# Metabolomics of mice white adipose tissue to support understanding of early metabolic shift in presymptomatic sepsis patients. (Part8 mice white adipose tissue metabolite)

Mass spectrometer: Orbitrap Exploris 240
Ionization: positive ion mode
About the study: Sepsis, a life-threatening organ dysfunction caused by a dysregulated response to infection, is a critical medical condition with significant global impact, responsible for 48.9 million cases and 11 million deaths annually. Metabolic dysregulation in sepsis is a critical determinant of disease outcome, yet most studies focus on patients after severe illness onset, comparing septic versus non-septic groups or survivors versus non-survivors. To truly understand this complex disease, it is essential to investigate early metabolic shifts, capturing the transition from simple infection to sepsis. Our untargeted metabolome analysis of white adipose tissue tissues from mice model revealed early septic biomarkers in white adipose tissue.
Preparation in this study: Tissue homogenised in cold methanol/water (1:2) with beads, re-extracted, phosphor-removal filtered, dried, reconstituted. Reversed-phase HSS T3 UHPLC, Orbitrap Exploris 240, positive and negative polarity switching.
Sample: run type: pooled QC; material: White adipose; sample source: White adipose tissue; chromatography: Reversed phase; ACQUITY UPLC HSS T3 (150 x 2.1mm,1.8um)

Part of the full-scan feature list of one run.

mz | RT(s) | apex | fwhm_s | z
367.150 | 320 | 1.1e5 | 3 | -
323.039 | 320 | 3.8e5 | 3 | -
419.002 | 320 | 2.3e5 | 3 | 2
576.307 | 320 | 1.5e5 | 3 | 3
836.997 | 320 | 1.2e5 | 3 | 2
209.092 | 320 | 1.2e5 | 3 | -
154.025 | 320 | 1.1e5 | 3 | -
122.096 | 320 | 1.0e5 | 7 | -
301.679 | 320 | 8.5e4 | 3 | -
80.049 | 321 | 7.4e5 | 151 | -
362.086 | 321 | 4.8e5 | 3 | -
539.326 | 321 | 3.3e5 | 3 | 3
133.050 | 321 | 2.6e5 | 3 | -
446.016 | 321 | 2.4e5 | 3 | -
389.251 | 321 | 2.1e5 | 2 | -
419.253 | 321 | 2.0e5 | 3 | -
445.008 | 321 | 1.9e5 | 3 | -
368.073 | 321 | 1.8e5 | 3 | -
345.225 | 321 | 1.7e5 | 3 | -
479.788 | 321 | 1.5e5 | 3 | 2
445.196 | 321 | 1.3e5 | 2 | -
292.133 | 321 | 1.2e5 | 3 | -
608.706 | 321 | 1.2e5 | 3 | 3
115.039 | 321 | 9.3e4 | 3 | -
294.145 | 322 | 7.4e5 | 2 | -
235.658 | 322 | 2.6e5 | 3 | -
276.108 | 322 | 2.2e5 | 10 | -
567.005 | 322 | 1.6e5 | 3 | 3
201.123 | 322 | 1.6e5 | 3 | -
130.086 | 322 | 1.2e5 | 167 | -
293.113 | 322 | 1.0e5 | 3 | -
69.034 | 322 | 7.5e4 | 3 | -
290.160 | 322 | 3.1e5 | 3 | -
352.198 | 322 | 1.3e5 | 3 | -
563.005 | 322 | 8.2e4 | 3 | 3
303.145 | 323 | 3.8e5 | 3 | -
250.144 | 323 | 3.3e5 | 6 | 1
220.146 | 323 | 2.0e5 | 3 | -
276.180 | 323 | 1.5e5 | 3 | -
416.262 | 323 | 1.3e5 | 3 | -
98.175 | 324 | 8.8e5 | 3 | -
294.181 | 324 | 2.0e5 | 3 | -
624.711 | 324 | 1.6e5 | 3 | 3
150.055 | 324 | 1.6e5 | 3 | -
101.060 | 324 | 1.1e5 | 7 | -
81.148 | 324 | 9.8e4 | 2 | -
151.061 | 324 | 8.6e4 | 5 | -
375.235 | 324 | 1.6e5 | 3 | -
97.169 | 324 | 1.4e5 | 3 | -
397.172 | 324 | 1.2e5 | 3 | -
411.745 | 325 | 9.5e4 | 3 | -
199.108 | 325 | 9.5e4 | 3 | -
144.066 | 326 | 2.2e5 | 3 | -
81.033 | 326 | 4.9e5 | 3 | -
267.134 | 326 | 4.2e5 | 3 | -
113.000 | 326 | 4.1e5 | 3 | -
354.106 | 326 | 3.0e5 | 3 | -
260.160 | 326 | 2.8e5 | 3 | -
452.251 | 326 | 2.4e5 | 3 | -
127.050 | 326 | 2.4e5 | 3 | -
309.161 | 326 | 1.7e5 | 3 | -
235.111 | 326 | 1.4e5 | 3 | -
239.043 | 326 | 1.4e5 | 3 | -
167.082 | 326 | 1.3e5 | 3 | -
359.062 | 326 | 1.2e5 | 3 | -
437.004 | 326 | 9.5e4 | 3 | -
88.112 | 327 | 6.0e5 | 3 | -
298.115 | 327 | 3.2e5 | 3 | -
116.071 | 327 | 2.1e5 | 6 | -
457.762 | 327 | 1.6e5 | 2 | -
274.091 | 327 | 1.6e5 | 3 | -
71.086 | 327 | 1.4e5 | 3 | -
296.116 | 327 | 1.2e5 | 3 | -
239.175 | 327 | 7.3e4 | 5 | -
330.185 | 328 | 2.9e5 | 3 | 2
144.138 | 328 | 2.0e5 | 3 | -
281.113 | 328 | 2.0e5 | 3 | -
430.217 | 328 | 1.3e5 | 3 | -
465.292 | 328 | 3.6e5 | 3 | 2
138.128 | 328 | 3.4e5 | 4 | -
288.203 | 328 | 2.9e5 | 3 | -
522.651 | 328 | 1.3e5 | 3 | 3
429.734 | 328 | 8.0e4 | 3 | -
340.198 | 329 | 1.5e5 | 3 | -
691.689 | 329 | 1.4e5 | 3 | -
691.833 | 329 | 1.1e5 | 4 | -
252.159 | 330 | 6.7e5 | 6 | 1
239.149 | 330 | 2.2e5 | 4 | -
393.225 | 330 | 1.3e5 | 3 | -
691.975 | 330 | 1.2e5 | 4 | -
496.628 | 331 | 2.6e5 | 3 | 3
806.632 | 331 | 2.1e5 | 5 | 3
806.801 | 331 | 1.5e5 | 6 | 3
439.241 | 331 | 1.1e5 | 3 | -
391.996 | 331 | 1.1e5 | 4 | -
967.958 | 331 | 7.6e4 | 4 | -
175.134 | 331 | 5.5e5 | 3 | -
138.093 | 331 | 4.8e5 | 3 | -
744.439 | 331 | 3.4e5 | 3 | 2
136.081 | 331 | 2.9e5 | 3 | -
